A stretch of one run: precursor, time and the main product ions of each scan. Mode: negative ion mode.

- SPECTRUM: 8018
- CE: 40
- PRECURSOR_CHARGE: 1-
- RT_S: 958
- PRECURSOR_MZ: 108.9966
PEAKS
76.9703,100
108.9965,31
94.9809,31
60.9752,8
90.9859,5

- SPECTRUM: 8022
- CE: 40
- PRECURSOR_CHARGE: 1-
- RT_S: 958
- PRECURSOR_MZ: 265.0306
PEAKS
133.0097,100
265.0320,31
221.0238,18
131.0142,17
96.9606,14
98.8751,10

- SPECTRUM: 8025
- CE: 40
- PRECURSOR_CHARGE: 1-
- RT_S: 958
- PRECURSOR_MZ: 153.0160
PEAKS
133.0097,100
153.0160,22
78.9594,6
134.0090,5

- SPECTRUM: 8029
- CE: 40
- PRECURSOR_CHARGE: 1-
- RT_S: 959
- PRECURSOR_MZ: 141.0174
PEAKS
59.0138,100
79.8989,26
54.0014,25
68.9889,23
129.8918,23
89.8608,22

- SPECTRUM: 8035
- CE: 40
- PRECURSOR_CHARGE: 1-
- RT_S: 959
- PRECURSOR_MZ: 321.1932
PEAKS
321.1928,100
76.9703,46
303.1821,39
150.9892,10
94.9807,7
305.1603,7
287.1491,6
149.1019,6
101.1228,4
210.1382,4
156.0058,4

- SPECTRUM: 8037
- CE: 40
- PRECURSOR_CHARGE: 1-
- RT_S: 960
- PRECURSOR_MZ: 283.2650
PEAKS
283.2650,100
283.1885,1
283.0294,1

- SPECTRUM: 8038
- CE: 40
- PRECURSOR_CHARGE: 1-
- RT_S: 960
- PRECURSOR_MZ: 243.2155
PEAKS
243.2157,100
142.9254,26
227.1855,9
141.9287,8
220.8290,7
85.0458,6

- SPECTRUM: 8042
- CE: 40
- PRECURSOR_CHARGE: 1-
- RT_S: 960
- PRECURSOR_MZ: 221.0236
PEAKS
221.0239,100
89.0023,9
87.0066,4
177.0166,2
129.8968,2

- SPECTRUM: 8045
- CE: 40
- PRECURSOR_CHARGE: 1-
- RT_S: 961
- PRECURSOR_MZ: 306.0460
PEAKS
175.0208,100
288.0359,94
174.0241,69
284.0279,44

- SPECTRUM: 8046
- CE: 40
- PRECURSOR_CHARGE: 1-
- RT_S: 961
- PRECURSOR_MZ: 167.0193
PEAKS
147.0252,100
151.0069,32
153.0035,24
134.9929,22
129.8987,21
60.9243,13

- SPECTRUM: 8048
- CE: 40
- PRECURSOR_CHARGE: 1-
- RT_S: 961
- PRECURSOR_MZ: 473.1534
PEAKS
473.1524,100
228.9310,24
455.1454,16
302.2898,15
423.1164,14
270.9246,14
441.1312,9
209.0471,9
153.8590,8
65.0076,8

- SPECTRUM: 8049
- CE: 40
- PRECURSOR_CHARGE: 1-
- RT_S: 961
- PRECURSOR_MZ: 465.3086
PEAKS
59.0139,100
72.2218,19
254.3829,18
60.7825,18
140.0728,18
51.6204,17

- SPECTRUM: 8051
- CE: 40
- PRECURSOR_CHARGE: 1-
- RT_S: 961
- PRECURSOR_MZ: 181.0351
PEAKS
149.0086,100
167.0189,79
164.1767,23

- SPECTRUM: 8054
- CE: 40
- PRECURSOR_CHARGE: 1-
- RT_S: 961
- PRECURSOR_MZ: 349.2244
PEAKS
349.2248,100
317.1983,13
302.2885,13
129.9041,10
193.0094,9
90.0042,9
54.9728,8

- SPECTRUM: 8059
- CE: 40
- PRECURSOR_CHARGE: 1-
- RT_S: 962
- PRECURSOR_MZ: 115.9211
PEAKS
115.9210,100
99.9260,40

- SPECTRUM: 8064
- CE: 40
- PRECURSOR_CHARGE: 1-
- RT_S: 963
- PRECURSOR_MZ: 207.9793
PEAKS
59.0140,100
178.9104,38
177.9694,17
56.0086,12

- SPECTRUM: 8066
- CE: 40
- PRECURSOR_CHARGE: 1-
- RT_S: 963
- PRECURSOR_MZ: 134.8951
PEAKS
134.8950,100
99.9260,7
120.9774,2

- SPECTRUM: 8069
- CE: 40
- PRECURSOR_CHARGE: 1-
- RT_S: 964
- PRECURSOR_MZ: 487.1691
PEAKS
487.1679,100
469.1563,15
115.0535,10
423.1175,10
242.9473,9
408.3077,9
482.9031,8

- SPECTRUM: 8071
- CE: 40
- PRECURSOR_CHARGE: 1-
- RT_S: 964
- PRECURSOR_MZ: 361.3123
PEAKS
361.3121,100
113.0130,15
156.9601,14
82.0442,12

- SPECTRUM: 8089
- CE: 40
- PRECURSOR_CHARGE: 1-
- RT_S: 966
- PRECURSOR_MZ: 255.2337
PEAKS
255.2336,100
255.2995,1
255.3083,1
255.1711,1

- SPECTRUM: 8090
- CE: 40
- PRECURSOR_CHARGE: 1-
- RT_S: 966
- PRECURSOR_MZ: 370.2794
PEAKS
101.1280,100
127.1570,90
158.7336,89
171.5179,84
94.4089,80
137.2417,76
223.0374,73

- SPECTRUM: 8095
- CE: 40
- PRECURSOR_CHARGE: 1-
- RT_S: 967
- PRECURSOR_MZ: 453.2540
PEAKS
59.0138,100
80.9587,45
225.1422,39
67.9999,35

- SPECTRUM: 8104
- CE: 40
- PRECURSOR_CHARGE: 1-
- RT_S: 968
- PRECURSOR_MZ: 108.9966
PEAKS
76.9703,100
108.9965,30
94.9809,24
60.9753,7

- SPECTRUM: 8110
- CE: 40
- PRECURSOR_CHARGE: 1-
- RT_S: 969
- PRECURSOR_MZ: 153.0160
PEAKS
133.0097,100
153.0162,18
78.9592,6

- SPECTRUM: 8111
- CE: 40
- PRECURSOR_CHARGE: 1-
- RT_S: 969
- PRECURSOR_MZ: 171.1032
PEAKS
171.1031,100
171.1392,88
171.0204,38

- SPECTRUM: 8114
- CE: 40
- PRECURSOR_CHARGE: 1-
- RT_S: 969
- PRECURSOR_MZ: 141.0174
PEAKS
59.0140,100
124.7731,20
114.1595,20
74.6953,19
75.4754,18
69.9424,17

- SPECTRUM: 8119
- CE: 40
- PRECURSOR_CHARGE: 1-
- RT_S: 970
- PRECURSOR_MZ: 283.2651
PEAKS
283.2650,100
199.8506,1

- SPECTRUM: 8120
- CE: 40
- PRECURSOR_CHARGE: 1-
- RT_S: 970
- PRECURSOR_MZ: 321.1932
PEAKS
321.1928,100
76.9703,41
303.1821,34
287.1514,8
94.9807,8
150.9895,6
305.1616,5
74.9908,4
152.9690,4
101.1328,4
167.1709,3
226.0555,3
54.0743,3
212.0955,3

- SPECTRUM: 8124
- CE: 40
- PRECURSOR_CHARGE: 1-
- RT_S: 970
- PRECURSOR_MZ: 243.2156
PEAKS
243.2156,100
227.1839,9
172.9326,5
94.1237,5

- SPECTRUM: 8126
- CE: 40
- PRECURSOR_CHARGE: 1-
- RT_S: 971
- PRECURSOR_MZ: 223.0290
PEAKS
223.0294,100
74.9908,16
149.0107,9
93.0013,5
206.9977,5
89.0028,4
182.9284,3

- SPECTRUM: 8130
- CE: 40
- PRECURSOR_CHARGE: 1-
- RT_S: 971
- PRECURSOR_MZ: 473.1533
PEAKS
473.1519,100
423.1183,16
228.9298,15
459.1349,10
441.1263,9
65.0666,8
457.1101,7
312.8717,7

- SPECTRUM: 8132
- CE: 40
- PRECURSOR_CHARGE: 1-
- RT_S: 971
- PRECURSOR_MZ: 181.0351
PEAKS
149.0090,100
167.0196,50
160.9251,20
166.9794,19
74.0187,17
72.0893,15
107.1281,14

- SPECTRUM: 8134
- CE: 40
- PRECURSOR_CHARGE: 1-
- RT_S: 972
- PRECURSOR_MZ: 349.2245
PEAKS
349.2250,100
317.1975,24
74.9913,9
121.0328,9
302.2827,8
107.8923,6
220.8326,6

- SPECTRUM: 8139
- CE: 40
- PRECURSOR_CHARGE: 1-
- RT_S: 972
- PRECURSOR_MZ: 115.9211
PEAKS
115.9210,100
99.9261,39

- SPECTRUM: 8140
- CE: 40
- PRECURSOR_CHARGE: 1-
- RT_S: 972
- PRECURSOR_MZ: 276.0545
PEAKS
130.0173,100
131.0141,68
60.9703,27
130.8842,26
53.0713,26

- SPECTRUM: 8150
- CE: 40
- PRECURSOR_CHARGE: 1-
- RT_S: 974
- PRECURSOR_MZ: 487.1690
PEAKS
487.1682,100
455.1410,21
423.1163,21
242.9457,13
284.9376,11
302.3001,9
439.1078,9
133.1394,8

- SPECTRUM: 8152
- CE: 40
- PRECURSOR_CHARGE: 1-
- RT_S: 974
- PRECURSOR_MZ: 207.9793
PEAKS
59.0140,100
178.9109,20
102.9018,14
193.6614,13
164.6023,13
195.6446,13
110.6458,12
63.7470,12

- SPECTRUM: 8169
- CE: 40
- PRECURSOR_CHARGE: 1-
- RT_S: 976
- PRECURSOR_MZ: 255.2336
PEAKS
255.2336,100
255.1703,1
255.3125,1

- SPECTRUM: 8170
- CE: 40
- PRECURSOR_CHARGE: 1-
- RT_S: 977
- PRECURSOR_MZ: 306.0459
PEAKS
302.2947,100
101.1331,84
109.6387,76
56.1191,68
163.4616,67
294.5278,65
56.3916,59

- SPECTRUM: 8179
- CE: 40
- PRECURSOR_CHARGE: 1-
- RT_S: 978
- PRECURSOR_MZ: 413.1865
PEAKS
168.9633,100
154.9479,26
413.1846,15
186.9741,7
381.1586,5

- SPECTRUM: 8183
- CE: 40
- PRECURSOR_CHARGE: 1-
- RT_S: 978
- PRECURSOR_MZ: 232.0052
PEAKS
59.0140,100
80.9575,9
162.0274,9
52.0478,9

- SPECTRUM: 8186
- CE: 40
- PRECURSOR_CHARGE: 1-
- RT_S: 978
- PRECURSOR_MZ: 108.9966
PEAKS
76.9703,100
108.9965,29
94.9810,27
90.9860,9
60.9753,7

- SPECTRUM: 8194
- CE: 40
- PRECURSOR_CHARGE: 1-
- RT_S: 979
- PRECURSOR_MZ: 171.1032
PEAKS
171.1033,100
140.9000,16

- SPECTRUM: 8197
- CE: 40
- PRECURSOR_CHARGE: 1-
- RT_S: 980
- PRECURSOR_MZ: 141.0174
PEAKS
59.0141,100
71.4725,25
104.5589,24
103.9312,24
82.6711,24
79.6319,24

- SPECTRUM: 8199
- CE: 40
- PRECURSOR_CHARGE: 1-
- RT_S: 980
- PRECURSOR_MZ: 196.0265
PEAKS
176.0195,100
133.0093,91
132.0131,82
178.0154,36
65.0017,36
177.0169,33
97.1346,32
155.9757,32

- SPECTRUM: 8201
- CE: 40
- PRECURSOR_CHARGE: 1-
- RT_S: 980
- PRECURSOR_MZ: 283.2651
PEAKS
283.2650,100
283.1901,1
283.1583,1

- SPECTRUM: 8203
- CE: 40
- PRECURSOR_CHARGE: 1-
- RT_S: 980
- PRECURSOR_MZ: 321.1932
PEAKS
321.1929,100
303.1826,45
76.9702,45
94.9812,11
287.1525,7
150.9899,6
305.1632,5
152.9688,5
74.9913,5
89.0576,4
52.9959,4

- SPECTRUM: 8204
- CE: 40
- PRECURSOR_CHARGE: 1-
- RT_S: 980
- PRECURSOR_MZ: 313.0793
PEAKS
91.0225,100
63.8082,57
107.8174,55
95.0673,51
56.8100,48

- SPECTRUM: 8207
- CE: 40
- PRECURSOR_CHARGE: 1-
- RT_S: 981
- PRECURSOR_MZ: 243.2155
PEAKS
243.2159,100
227.1845,13
142.9247,10
215.9614,7
191.1001,7
57.0182,7
218.9951,7
149.9476,7
149.1194,7
116.9251,6
211.1557,6
55.0748,6

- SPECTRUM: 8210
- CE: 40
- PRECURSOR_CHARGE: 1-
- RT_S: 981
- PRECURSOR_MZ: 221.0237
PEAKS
221.0237,100
89.0023,11
87.0063,4
203.0148,3
149.1292,3
169.8100,3
90.0619,3

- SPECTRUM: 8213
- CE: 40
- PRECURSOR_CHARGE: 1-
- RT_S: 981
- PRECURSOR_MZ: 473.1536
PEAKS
473.1532,100
228.9303,25
302.2912,19
423.1140,13
455.1384,12
271.1046,10
372.6647,9
414.2721,9
51.8946,7

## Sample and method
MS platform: Thermo Q Exactive HF hybrid Orbitrap
Study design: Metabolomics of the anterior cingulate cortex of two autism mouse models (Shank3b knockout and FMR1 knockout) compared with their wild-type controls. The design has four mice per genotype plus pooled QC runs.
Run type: pooled QC
Run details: material: Brain cortex; chromatography: Reversed phase; Thermo Hypersil GOLD aQ (100 x 2.1mm,1.9um)
Title: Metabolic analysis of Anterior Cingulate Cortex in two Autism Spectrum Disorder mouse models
